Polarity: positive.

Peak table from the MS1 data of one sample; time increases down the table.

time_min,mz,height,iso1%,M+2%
5.80,595.300,2.2e1,-,-
5.80,145.934,1.6e1,-,-
5.81,154.994,1.7e1,-,-
5.82,1429.438,3.4e1,-,-
5.82,159.967,1.5e1,-,-
5.83,1429.122,5.0e1,-,-
5.83,755.258,1.7e1,-,-
5.83,177.058,1.7e1,-,-
5.85,210.026,1.9e1,-,-
5.86,141.964,4.9e1,-,-
5.90,237.964,5.8e1,-,-
5.90,139.043,4.8e1,-,-
5.90,121.030,2.7e1,-,-
5.90,233.990,2.3e1,-,-
5.91,515.260,3.2e1,-,-
5.92,527.161,3.6e1,-,-
5.92,115.968,1.6e1,-,-
5.93,689.209,4.8e1,-,-
5.93,341.144,2.6e1,-,-
5.93,1480.075,1.3e1,-,-
5.94,358.150,4.4e1,-,-
5.94,1572.009,1.6e1,-,-
5.94,112.960,1.6e1,-,-
5.95,367.108,6.0e1,-,-
5.95,1429.138,1.6e1,-,-
5.98,741.211,3.5e1,-,-
5.99,687.194,6.1e1,-,-
6.00,111.984,2.7e1,-,-
6.01,367.109,2.5e1,-,-
6.02,186.964,4.5e1,-,-
6.03,158.009,2.5e1,-,-
6.03,112.955,1.4e1,-,-
6.04,631.171,6.2e1,39,-
6.06,128.954,4.9e1,-,-
6.06,777.224,1.3e1,-,-
6.07,186.958,4.6e1,-,-
6.08,331.088,3.7e1,-,-
6.08,112.965,1.8e1,-,-
6.09,761.205,2.5e1,-,-
6.11,671.208,5.8e1,40,-
